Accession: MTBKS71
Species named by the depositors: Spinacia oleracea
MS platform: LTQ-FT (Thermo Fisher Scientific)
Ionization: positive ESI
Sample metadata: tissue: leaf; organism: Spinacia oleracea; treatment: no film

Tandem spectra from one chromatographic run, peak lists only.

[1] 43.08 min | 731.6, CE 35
530.6(5)
590.2(10)
654.5(9)
713.4(100)

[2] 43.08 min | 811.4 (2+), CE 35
666.1(23)
680.0(61)
680.9(11)
722.3(10)
723.1(14)
727.6(6)
736.6(100)
737.5(15)
787.8(10)
788.5(10)
793.2(5)
994.4(6)
1065.4(9)
1066.4(6)
1164.5(20)
1165.5(12)
1166.5(6)
1221.5(8)
1222.5(8)

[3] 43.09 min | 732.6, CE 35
422.2(5)
448.2(9)
591.0(6)
655.3(9)
713.7(13)
714.4(100)

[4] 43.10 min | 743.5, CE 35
315.2(6)
317.3(10)
571.3(100)
607.4(11)
646.6(10)
655.8(17)
656.6(6)
679.9(4)
684.3(12)
693.5(17)
725.2(9)

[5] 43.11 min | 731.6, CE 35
590.4(7)
654.3(13)
713.4(100)

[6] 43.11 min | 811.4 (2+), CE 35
665.8(11)
666.5(15)
679.7(31)
680.5(45)
722.6(18)
728.2(7)
736.6(100)
737.5(16)
788.1(18)
789.0(5)
793.7(6)
1065.4(8)
1066.5(5)
1164.4(20)
1165.4(15)
1221.5(8)
1222.4(9)

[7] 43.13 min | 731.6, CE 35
589.2(6)
590.3(12)
653.9(5)
654.6(4)
713.3(100)

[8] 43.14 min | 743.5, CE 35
311.3(5)
317.4(6)
570.9(6)
571.5(100)
589.4(7)
607.2(13)
609.4(5)
655.8(14)
656.8(5)
684.6(6)
693.6(16)
694.3(5)
722.5(5)
724.9(13)

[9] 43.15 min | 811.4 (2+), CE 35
666.1(21)
667.0(8)
679.7(23)
680.4(61)
722.8(22)
727.7(6)
736.6(100)
737.5(19)
788.2(16)
789.0(8)
793.3(7)
994.3(5)
995.4(6)
1065.5(8)
1066.4(6)
1164.5(16)
1165.5(16)
1221.4(7)
1222.4(14)

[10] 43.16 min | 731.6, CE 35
530.5(4)
589.5(10)
590.5(6)
592.2(4)
606.6(4)
654.2(10)
713.3(100)

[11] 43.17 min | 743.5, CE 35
261.3(5)
311.4(5)
317.3(8)
335.4(6)
415.3(4)
515.6(4)
571.4(100)
607.3(19)
608.2(7)
646.4(13)
647.0(4)
655.6(6)
656.3(5)
683.2(5)
684.0(5)
693.8(13)
725.3(5)

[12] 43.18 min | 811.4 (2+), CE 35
308.1(5)
666.1(34)
666.9(12)
679.7(42)
680.4(67)
722.3(6)
723.0(18)
728.0(9)
736.2(50)
736.9(100)
780.0(5)
788.1(18)
788.9(10)
793.5(17)
995.4(5)
1065.3(8)
1066.4(14)
1164.5(22)
1165.5(24)
1166.4(7)
1221.4(8)
1222.5(15)

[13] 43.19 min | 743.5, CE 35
311.5(7)
317.3(7)
571.5(100)
607.3(21)
609.4(4)
655.9(15)
693.5(39)
725.1(15)
727.6(8)

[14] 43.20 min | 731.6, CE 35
589.4(7)
590.4(9)
654.5(4)
713.3(100)

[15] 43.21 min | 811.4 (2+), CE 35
665.8(13)
666.4(18)
680.0(67)
680.9(15)
722.3(10)
723.1(14)
727.6(5)
736.5(100)
737.4(19)
788.0(15)
788.9(4)
793.1(6)
794.0(5)
994.3(5)
1065.3(9)
1066.4(7)
1164.4(20)
1165.5(15)
1166.4(5)
1221.4(10)
1222.4(7)

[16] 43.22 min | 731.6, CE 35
589.4(5)
590.5(8)
654.1(7)
713.4(100)

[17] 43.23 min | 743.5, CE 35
311.3(6)
315.3(6)
317.3(7)
407.0(5)
571.5(100)
607.3(21)
608.2(7)
651.3(10)
655.4(7)
656.1(9)
693.5(17)
694.7(8)
707.4(4)
724.7(6)

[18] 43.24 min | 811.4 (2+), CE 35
666.1(25)
667.0(5)
679.8(31)
680.4(63)
722.3(9)
723.1(17)
727.8(8)
736.6(100)
737.5(28)
787.6(10)
788.4(15)
793.1(7)
794.1(7)
994.3(4)
995.4(4)
1065.4(11)
1066.4(9)
1164.5(20)
1165.5(21)
1166.4(6)
1221.5(9)
1222.4(11)

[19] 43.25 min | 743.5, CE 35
311.5(10)
317.4(7)
571.4(100)
607.2(12)
656.0(22)
693.3(22)
694.2(12)
725.4(13)

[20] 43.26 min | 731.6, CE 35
589.4(5)
590.4(5)
654.3(13)
713.3(100)

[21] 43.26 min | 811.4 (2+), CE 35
666.1(23)
679.8(32)
680.4(45)
722.4(10)
723.0(11)
727.7(6)
736.6(100)
737.4(16)
787.8(10)
788.5(12)
793.1(7)
794.0(4)
994.4(4)
1065.4(10)
1066.3(6)
1164.5(22)
1165.5(14)
1166.5(5)
1221.4(10)
1222.5(10)

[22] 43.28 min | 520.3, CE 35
184.2(37)
502.3(100)

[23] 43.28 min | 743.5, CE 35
317.4(5)
335.4(7)
571.4(100)
607.2(16)
656.1(9)
693.5(12)
725.1(9)

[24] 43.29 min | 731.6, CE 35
589.3(5)
606.7(4)
654.3(13)
713.4(100)

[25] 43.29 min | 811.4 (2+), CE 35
308.1(5)
665.8(22)
666.5(20)
679.7(52)
680.4(65)
722.6(30)
723.4(6)
727.6(6)
736.3(72)
736.9(100)
787.7(9)
788.5(18)
793.2(11)
794.3(7)
994.3(8)
1065.4(17)
1066.4(9)
1164.4(26)
1165.4(19)
1166.4(7)
1221.4(18)
1222.4(13)

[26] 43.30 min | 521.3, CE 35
184.1(45)
185.2(7)
345.2(4)
502.3(44)
503.3(100)

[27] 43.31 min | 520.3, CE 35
184.1(35)
502.3(100)

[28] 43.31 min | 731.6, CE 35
590.2(16)
654.3(5)
713.4(100)

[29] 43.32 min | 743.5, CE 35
295.3(5)
311.3(6)
317.4(6)
335.2(5)
497.4(4)
507.4(4)
571.4(100)
607.2(28)
608.2(9)
609.3(6)
644.2(6)
646.6(6)
655.3(8)
656.3(10)
684.1(5)
693.4(9)
694.3(6)
724.9(7)

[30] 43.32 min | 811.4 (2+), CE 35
308.2(6)
665.8(22)
666.6(21)
679.7(49)
680.3(49)
681.0(18)
722.3(12)
723.0(21)
727.7(9)
736.2(68)
737.0(100)
788.1(27)
793.5(13)
994.3(7)
1065.4(15)
1066.4(9)
1164.4(29)
1165.5(20)
1166.4(9)
1221.5(14)
1222.4(11)
1223.4(5)

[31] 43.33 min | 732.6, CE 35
591.5(20)
655.1(12)
658.2(6)
714.4(100)

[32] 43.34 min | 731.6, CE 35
589.4(13)
590.4(8)
654.5(6)
713.5(100)

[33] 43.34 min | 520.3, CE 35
184.2(36)
502.3(100)

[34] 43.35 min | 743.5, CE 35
311.2(5)
571.4(100)
607.2(11)
608.2(6)
656.0(19)
687.7(5)
693.3(13)
694.2(5)
725.1(7)
727.6(4)
728.7(4)

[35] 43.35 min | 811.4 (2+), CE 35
666.1(24)
680.0(70)
681.0(11)
722.6(19)
723.4(5)
728.2(6)
736.6(100)
737.4(16)
788.0(14)
793.2(9)
994.3(4)
1065.4(9)
1066.4(6)
1164.5(21)
1165.5(16)
1221.5(11)
1222.5(8)

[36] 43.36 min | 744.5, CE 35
311.2(7)
335.4(6)
516.5(6)
572.4(100)
603.4(20)
607.2(5)
608.4(5)
656.5(7)
693.7(6)
694.6(5)
708.1(7)
726.5(6)

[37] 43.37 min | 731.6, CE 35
589.1(7)
590.2(11)
654.2(8)
713.4(100)

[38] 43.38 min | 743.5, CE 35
311.4(5)
315.3(4)
317.3(7)
335.5(7)
571.4(100)
606.6(6)
607.3(15)
608.5(7)
646.6(9)
655.8(6)
684.2(8)
693.3(14)
694.0(13)
725.2(8)
727.6(5)

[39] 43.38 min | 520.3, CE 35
184.1(39)
502.3(100)

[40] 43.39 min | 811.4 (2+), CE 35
665.7(10)
666.5(22)
680.1(71)
680.9(15)
722.7(17)
723.5(5)
727.6(7)
736.6(100)
737.4(23)
788.1(17)
789.0(5)
793.1(6)
793.9(6)
994.4(5)
1065.4(8)
1066.4(7)
1164.5(19)
1165.5(17)
1166.5(4)
1221.5(10)
1222.5(9)
1223.4(4)

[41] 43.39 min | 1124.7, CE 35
994.6(7)
995.5(9)
1037.5(5)
1038.5(6)
1065.5(84)
1066.6(100)
1067.5(7)
1105.6(22)
1106.6(25)

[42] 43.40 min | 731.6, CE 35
589.3(6)
590.4(10)
654.2(6)
713.4(100)

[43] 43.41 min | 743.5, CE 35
311.3(4)
317.3(5)
497.3(4)
571.4(100)
607.2(12)
608.4(7)
650.6(4)
655.8(15)
656.9(5)
680.3(5)
693.2(22)
693.9(9)
725.3(5)

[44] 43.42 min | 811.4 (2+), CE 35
666.1(20)
666.9(6)
679.7(35)
680.4(58)
722.6(19)
723.4(6)
727.6(7)
736.6(100)
737.4(24)
787.8(6)
788.5(17)
793.1(7)
794.0(6)
994.3(6)
1065.4(10)
1066.4(6)
1164.5(17)
1165.5(15)
1166.5(5)
1221.4(10)
1222.5(10)

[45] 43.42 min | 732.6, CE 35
591.3(19)
607.0(7)
655.3(5)
714.5(100)

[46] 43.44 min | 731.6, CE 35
589.5(5)
590.4(8)
654.3(7)
713.3(100)

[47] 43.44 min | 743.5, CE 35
311.2(11)
317.4(5)
335.3(7)
571.4(100)
589.5(7)
607.2(14)
608.3(5)
646.2(6)
655.8(9)
656.4(9)
684.6(7)
693.4(13)
725.3(6)
728.0(6)

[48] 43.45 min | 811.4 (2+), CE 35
666.0(22)
666.9(5)
680.0(59)
680.9(12)
722.3(7)
723.0(13)
728.0(6)
736.6(100)
737.5(14)
788.1(14)
793.2(8)
793.9(5)
994.3(4)
1065.4(6)
1066.4(4)
1164.4(18)
1165.4(14)
1221.5(10)
1222.5(9)

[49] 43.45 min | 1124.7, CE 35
994.5(7)
995.5(9)
1037.6(5)
1038.6(6)
1065.5(77)
1066.5(100)
1067.5(6)
1105.6(17)
1106.6(26)

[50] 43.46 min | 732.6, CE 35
591.5(16)
655.6(6)
713.4(13)
714.4(100)

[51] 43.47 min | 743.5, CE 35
311.3(5)
317.2(4)
335.2(9)
571.4(100)
589.4(6)
607.3(12)
655.8(37)
693.6(9)
707.3(5)
725.2(10)

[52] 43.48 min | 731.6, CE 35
589.4(9)
590.4(14)
654.3(16)
712.8(13)
713.4(100)

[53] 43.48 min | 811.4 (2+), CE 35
665.8(15)
666.4(15)
680.0(75)
680.9(15)
722.3(9)
723.0(12)
727.6(6)
736.5(100)
737.4(26)
787.8(7)
788.5(12)
793.0(9)
794.0(6)
994.3(6)
1065.3(10)
1066.4(6)
1164.4(19)
1165.5(18)
1166.5(5)
1221.4(10)
1222.5(9)

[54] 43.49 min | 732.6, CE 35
521.3(7)
577.4(9)
591.1(10)
591.8(5)
713.8(10)
714.4(100)

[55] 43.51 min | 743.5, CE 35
311.3(8)
315.2(6)
317.3(7)
335.2(6)
571.3(100)
589.4(6)
607.3(16)
608.2(5)
646.8(5)
656.0(27)
693.5(28)
725.1(15)

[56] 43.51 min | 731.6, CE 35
590.5(10)
606.4(4)
654.2(5)
713.3(100)

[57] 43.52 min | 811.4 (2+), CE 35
666.1(22)
666.9(4)
680.1(66)
680.9(17)
722.3(7)
723.0(11)
727.6(6)
736.6(100)
737.4(19)
788.1(15)
793.6(8)
994.4(4)
1065.3(10)
1066.4(8)
1164.4(16)
1165.5(16)
1166.4(5)
1221.4(8)
1222.4(9)

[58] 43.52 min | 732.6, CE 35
591.4(24)
655.5(8)
676.4(4)
714.5(100)

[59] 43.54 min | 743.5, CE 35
311.2(5)
335.2(6)
497.4(4)
571.4(100)
607.4(12)
646.7(5)
655.8(14)
693.2(12)
694.0(8)
724.9(10)

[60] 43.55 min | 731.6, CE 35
589.3(5)
590.6(10)
654.2(11)
713.4(100)

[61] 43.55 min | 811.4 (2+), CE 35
666.2(27)
679.8(38)
680.5(45)
722.4(9)
723.0(15)
728.1(8)
736.5(100)
737.3(17)
788.1(17)
788.8(4)
793.1(8)
794.0(4)
994.3(5)
1065.4(7)
1066.4(7)
1164.4(21)
1165.5(16)
1166.5(6)
1221.4(10)
1222.5(7)

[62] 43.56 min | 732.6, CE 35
391.3(5)
591.3(15)
655.4(11)
714.5(100)

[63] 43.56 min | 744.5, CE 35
405.4(5)
466.8(8)
472.6(7)
498.4(4)
572.3(100)
603.5(23)
651.0(6)
656.7(13)
694.3(15)
726.0(8)
729.3(5)
732.1(9)
